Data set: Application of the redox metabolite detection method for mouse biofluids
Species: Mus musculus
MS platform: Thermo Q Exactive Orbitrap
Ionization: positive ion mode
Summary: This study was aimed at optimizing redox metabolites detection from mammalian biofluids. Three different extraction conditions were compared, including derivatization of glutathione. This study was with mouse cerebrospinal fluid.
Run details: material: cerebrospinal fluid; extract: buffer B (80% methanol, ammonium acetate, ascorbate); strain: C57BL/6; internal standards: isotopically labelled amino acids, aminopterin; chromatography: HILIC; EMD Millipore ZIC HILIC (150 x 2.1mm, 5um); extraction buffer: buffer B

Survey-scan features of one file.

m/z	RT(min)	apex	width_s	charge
864.798	6.30	2.1e4	15	-
227.200	6.30	1.7e4	17	-
214.992	6.32	4.5e4	24	-
118.068	6.32	3.2e4	154	-
334.338	6.32	2.9e4	100	-
277.237	6.32	2.4e4	17	-
173.154	6.32	2.4e4	20	-
250.051	6.35	5.2e4	24	-
129.139	6.35	4.1e4	57	-
191.111	6.35	3.3e4	17	-
200.201	6.35	2.4e4	53	-
109.101	6.35	2.0e4	11	-
510.311	6.35	2.0e4	9	-
284.294	6.35	1.9e4	14	-
121.101	6.35	1.6e4	12	-
122.096	6.37	3.1e4	285	-
340.268	6.37	2.7e4	18	-
285.200	6.37	2.7e4	51	-
477.397	6.37	2.4e4	14	-
140.107	6.37	2.0e4	12	-
126.128	6.37	2.0e4	15	-
247.092	6.40	2.5e4	21	-
217.107	6.40	2.4e4	23	-
223.063	6.40	2.0e4	15	-
682.596	6.40	1.7e4	17	-
126.066	6.42	2.7e4	33	-
445.119	6.42	2.6e4	54	-
319.284	6.42	2.5e4	50	-
317.149	6.45	3.2e4	24	-
107.070	6.45	2.8e4	143	-
226.097	6.45	2.5e4	24	-
75.093	6.45	2.3e4	33	-
527.434	6.45	2.3e4	30	-
220.133	6.45	2.1e4	51	-
686.200	6.45	2.1e4	24	-
378.357	6.47	3.2e4	51	-
134.118	6.47	3.1e4	33	-
171.040	6.47	2.5e4	17	-
294.122	6.47	2.4e4	20	-
229.199	6.47	2.3e4	36	-
131.086	6.47	2.2e4	9	-
557.246	6.47	2.1e4	12	-
851.786	6.47	2.1e4	9	-
184.072	6.47	2.0e4	11	-
138.055	6.50	7.1e4	21	-
199.063	6.50	5.7e4	18	-
270.315	6.50	2.8e4	69	-
180.087	6.50	2.5e4	11	-
174.112	6.50	2.1e4	12	-
120.044	6.50	1.7e4	11	-
155.081	6.52	2.8e4	29	-
239.102	6.52	2.8e4	29	-
113.054	6.52	2.3e4	12	-
193.083	6.55	2.7e4	18	-
127.112	6.55	2.0e4	26	-
145.985	6.55	1.7e4	9	-
168.150	6.57	3.0e4	57	-
410.186	6.57	2.7e4	14	-
284.331	6.57	2.6e4	23	-
172.141	6.57	2.4e4	41	-
275.124	6.57	2.3e4	23	-
103.956	6.57	2.0e4	11	-
222.097	6.60	5.8e4	60	-
125.096	6.60	2.3e4	21	-
139.087	6.60	1.9e4	14	-
217.082	6.62	5.0e4	54	-
176.113	6.62	4.4e4	26	-
326.378	6.62	3.3e4	20	-
129.104	6.62	3.2e4	17	-
282.048	6.62	3.0e4	23	-
138.091	6.62	2.7e4	48	-
135.080	6.62	2.6e4	42	-
224.185	6.62	2.4e4	24	-
344.227	6.62	2.3e4	9	-
205.118	6.62	2.2e4	11	-
126.091	6.62	1.8e4	11	-
174.998	6.65	3.3e4	20	-
173.119	6.65	2.5e4	50	-
139.075	6.65	2.3e4	26	-
74.060	6.65	2.1e4	20	-
444.404	6.65	2.1e4	38	-
154.123	6.65	1.8e4	12	-
278.269	6.67	3.3e4	137	-
142.086	6.67	3.0e4	35	-
304.205	6.67	2.3e4	20	-
156.150	6.67	2.1e4	11	-
332.999	6.70	2.9e4	211	-
143.045	6.70	2.8e4	11	-
600.467	6.70	2.6e4	60	-
200.201	6.70	1.8e4	27	-
223.096	6.70	1.7e4	8	-
224.113	6.72	8.7e4	27	-
174.039	6.72	7.8e4	15	-
367.143	6.72	5.9e4	18	-
246.094	6.72	5.1e4	23	-
208.081	6.72	4.2e4	27	-
214.191	6.72	3.9e4	56	-
346.310	6.72	2.9e4	15	-
247.227	6.72	2.9e4	38	-
277.180	6.72	2.7e4	18	-
478.388	6.72	2.5e4	30	-
277.237	6.72	2.4e4	14	-
140.126	6.72	2.4e4	11	-
378.357	6.72	2.4e4	30	-
234.149	6.72	2.4e4	48	-
116.071	6.72	2.1e4	17	-
193.002	6.72	2.1e4	11	-
249.206	6.72	2.0e4	12	-
214.071	6.72	1.9e4	11	-
164.107	6.72	1.8e4	9	-
148.097	6.75	3.3e4	36	-
267.058	6.75	3.3e4	21	-
304.899	6.75	3.1e4	33	-
140.959	6.75	2.4e4	36	-
154.086	6.75	2.4e4	45	-
185.117	6.77	2.8e4	72	-
370.431	6.77	2.2e4	23	-
244.932	6.80	3.5e4	45	-
196.126	6.80	2.6e4	20	-
185.154	6.80	2.3e4	11	-
226.097	6.80	2.0e4	15	-
877.802	6.82	2.6e4	21	-
128.071	6.82	2.3e4	35	-
874.783	6.82	2.2e4	20	-
194.154	6.82	2.1e4	12	-
382.877	6.82	2.0e4	12	-
239.128	6.82	1.8e4	20	-
280.162	6.85	2.8e4	131	-
126.055	6.85	2.8e4	65	-
658.508	6.85	2.7e4	53	-
202.119	6.85	2.6e4	23	-
250.139	6.85	2.6e4	11	-
208.191	6.85	2.3e4	12	-
483.408	6.85	2.3e4	39	-
181.122	6.85	2.3e4	71	-
356.221	6.85	2.1e4	9	-
98.984	6.87	5.9e4	110	-
127.050	6.87	5.6e4	24	-
168.946	6.87	3.9e4	41	-
114.066	6.87	3.6e4	36	-
158.118	6.87	3.4e4	149	-
202.922	6.87	3.3e4	41	-
124.039	6.87	3.0e4	133	-
204.123	6.87	2.7e4	14	-
166.086	6.87	2.7e4	41	-
266.914	6.87	2.3e4	17	-
205.082	6.87	2.2e4	20	-
279.180	6.87	2.1e4	18	-
201.160	6.87	2.1e4	9	-
140.126	6.87	2.1e4	26	-
140.082	6.87	2.1e4	33	-
126.091	6.87	1.9e4	14	-
175.071	6.90	4.4e4	18	-
274.910	6.90	3.3e4	39	-
329.095	6.90	3.1e4	23	-
217.107	6.90	3.1e4	27	-
158.045	6.90	2.6e4	15	-
103.956	6.90	2.5e4	32	-
232.081	6.90	2.4e4	11	-
344.892	6.90	2.0e4	26	-
195.038	6.92	8.4e4	21	-
170.165	6.92	5.9e4	87	-
317.149	6.92	2.7e4	33	-
262.165	6.92	1.9e4	15	-
223.063	6.92	1.9e4	14	-
203.139	6.95	5.4e4	17	-
186.076	6.95	4.5e4	44	-
322.910	6.95	4.2e4	39	-
166.072	6.95	4.1e4	21	-
307.113	6.95	3.8e4	26	-
471.105	6.95	3.5e4	189	-
160.097	6.95	2.7e4	14	-
150.128	6.95	2.6e4	92	-
201.087	6.95	2.5e4	18	-
293.195	6.95	2.2e4	24	-
247.226	6.95	2.1e4	54	-
214.032	6.95	2.1e4	21	-
124.041	6.95	1.8e4	27	-
243.170	6.97	7.2e4	20	-
234.917	6.97	6.2e4	36	-
273.253	6.97	3.1e4	63	-
165.113	6.97	3.0e4	35	-
280.150	6.97	2.7e4	12	-
122.060	6.97	2.2e4	18	-
425.364	6.97	2.1e4	12	-
155.081	6.97	2.0e4	36	-
273.048	6.97	1.8e4	12	-
257.074	7.00	8.0e4	18	-
218.113	7.00	7.8e4	23	-
326.146	7.00	2.2e4	18	-
174.112	7.00	2.1e4	12	-
221.074	7.00	1.9e4	21	-
111.117	7.00	1.8e4	12	-
493.350	7.02	4.4e4	81	-
168.064	7.02	2.9e4	17	-
177.025	7.02	1.8e4	17	-
274.089	7.02	1.7e4	11	-
145.024	7.05	8.3e4	20	-
252.159	7.05	4.1e4	188	-
278.268	7.05	2.5e4	54	-
